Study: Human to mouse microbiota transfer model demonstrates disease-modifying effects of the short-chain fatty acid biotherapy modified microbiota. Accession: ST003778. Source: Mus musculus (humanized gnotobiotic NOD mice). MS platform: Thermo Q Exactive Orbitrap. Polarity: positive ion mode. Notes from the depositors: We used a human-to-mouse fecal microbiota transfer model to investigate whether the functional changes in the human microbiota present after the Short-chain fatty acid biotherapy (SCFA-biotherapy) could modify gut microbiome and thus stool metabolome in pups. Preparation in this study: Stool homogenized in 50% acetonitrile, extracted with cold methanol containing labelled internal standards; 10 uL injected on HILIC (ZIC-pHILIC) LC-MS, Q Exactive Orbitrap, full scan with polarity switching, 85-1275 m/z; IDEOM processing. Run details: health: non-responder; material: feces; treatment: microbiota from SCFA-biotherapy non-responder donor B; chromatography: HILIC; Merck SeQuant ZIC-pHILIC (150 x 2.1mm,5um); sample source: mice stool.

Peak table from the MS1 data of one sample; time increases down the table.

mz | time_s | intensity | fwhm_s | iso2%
376.122 | 798 | 1.9e6 | 21 | -
280.212 | 798 | 1.8e6 | 25 | -
226.108 | 798 | 1.2e6 | 25 | -
290.150 | 798 | 1.2e6 | 15 | -
380.182 | 798 | 4.2e6 | 24 | -
329.147 | 798 | 2.6e6 | 17 | -
336.129 | 798 | 2.2e6 | 23 | -
203.140 | 799 | 3.1e6 | 18 | -
301.103 | 799 | 2.2e6 | 28 | -
417.189 | 799 | 1.3e6 | 18 | -
246.182 | 800 | 3.3e6 | 16 | -
363.159 | 800 | 1.9e6 | 9 | -
374.240 | 800 | 1.7e6 | 18 | -
267.135 | 801 | 4.9e6 | 22 | -
451.192 | 801 | 1.3e6 | 30 | -
288.120 | 801 | 1.2e6 | 22 | -
464.253 | 802 | 4.0e6 | 32 | -
362.144 | 802 | 3.4e6 | 25 | -
246.134 | 802 | 3.1e6 | 17 | -
281.112 | 802 | 2.6e6 | 23 | -
217.155 | 802 | 1.5e6 | 27 | -
144.066 | 802 | 1.3e6 | 31 | -
314.145 | 803 | 2.7e6 | 33 | -
316.158 | 803 | 1.9e6 | 19 | -
256.094 | 803 | 1.7e6 | 22 | -
194.103 | 804 | 5.3e6 | 25 | -
296.099 | 804 | 2.3e6 | 21 | -
430.157 | 804 | 2.1e6 | 34 | -
262.093 | 804 | 1.9e6 | 29 | -
374.144 | 804 | 1.8e6 | 28 | -
355.186 | 804 | 1.8e6 | 13 | -
320.105 | 804 | 1.4e6 | 22 | -
192.124 | 804 | 1.3e6 | 28 | -
312.156 | 804 | 1.2e6 | 17 | -
351.130 | 805 | 2.7e6 | 19 | -
332.096 | 805 | 2.6e6 | 23 | -
397.160 | 805 | 1.3e6 | 45 | -
391.182 | 805 | 1.2e6 | 13 | -
442.144 | 806 | 1.7e6 | 32 | -
347.157 | 806 | 1.7e6 | 26 | -
211.606 | 806 | 1.3e6 | 15 | -
263.143 | 806 | 1.2e6 | 16 | -
310.114 | 807 | 5.3e6 | 23 | -
355.149 | 807 | 2.6e6 | 28 | -
399.261 | 807 | 2.5e6 | 16 | -
401.204 | 807 | 2.4e6 | 17 | -
429.145 | 807 | 1.6e6 | 18 | -
289.139 | 808 | 5.1e6 | 18 | -
319.151 | 808 | 4.6e6 | 20 | -
297.120 | 808 | 3.2e6 | 16 | -
255.146 | 808 | 2.5e6 | 20 | -
366.064 | 808 | 1.5e6 | 18 | -
401.168 | 808 | 1.4e6 | 18 | -
233.064 | 808 | 1.3e6 | 24 | -
349.161 | 808 | 1.2e6 | 14 | -
335.145 | 809 | 2.6e6 | 22 | -
402.152 | 810 | 4.6e6 | 30 | -
351.158 | 810 | 3.2e6 | 20 | -
325.176 | 811 | 2.6e6 | 17 | -
260.161 | 811 | 2.6e6 | 14 | -
187.072 | 811 | 1.7e6 | 39 | -
354.203 | 811 | 1.6e6 | 17 | -
328.102 | 811 | 1.2e6 | 23 | -
337.177 | 811 | 1.2e6 | 20 | -
323.183 | 812 | 4.5e6 | 20 | -
365.106 | 812 | 4.1e6 | 39 | -
296.161 | 812 | 3.6e6 | 14 | -
292.154 | 812 | 2.8e6 | 26 | -
436.241 | 812 | 2.7e6 | 23 | -
307.102 | 812 | 2.7e6 | 59 | -
335.095 | 812 | 1.6e6 | 16 | -
325.101 | 812 | 1.6e6 | 23 | -
326.145 | 813 | 5.7e6 | 48 | -
245.064 | 813 | 1.9e6 | 35 | -
211.058 | 814 | 2.6e6 | 39 | -
436.194 | 814 | 1.4e6 | 24 | -
304.151 | 816 | 6.1e6 | 16 | -
360.167 | 816 | 5.7e6 | 37 | -
364.199 | 816 | 4.5e6 | 15 | -
346.198 | 816 | 2.7e6 | 17 | -
304.123 | 816 | 2.1e6 | 17 | -
371.201 | 816 | 1.3e6 | 15 | -
271.129 | 817 | 3.3e6 | 21 | -
202.119 | 817 | 2.8e6 | 18 | -
189.124 | 817 | 2.6e6 | 23 | -
247.080 | 817 | 1.5e6 | 43 | -
399.137 | 818 | 2.5e6 | 24 | -
397.245 | 818 | 1.4e6 | 18 | -
217.069 | 818 | 1.4e6 | 21 | -
377.155 | 819 | 4.5e6 | 23 | -
118.087 | 819 | 4.2e6 | 14 | -
243.146 | 819 | 4.2e6 | 22 | -
275.161 | 819 | 3.2e6 | 18 | -
254.078 | 819 | 2.4e6 | 27 | -
216.135 | 819 | 1.4e6 | 18 | -
385.161 | 819 | 1.4e6 | 15 | -
257.064 | 819 | 1.2e6 | 32 | -
164.092 | 819 | 4.3e6 | 24 | -
267.126 | 819 | 2.7e6 | 16 | -
248.125 | 819 | 2.4e6 | 22 | -
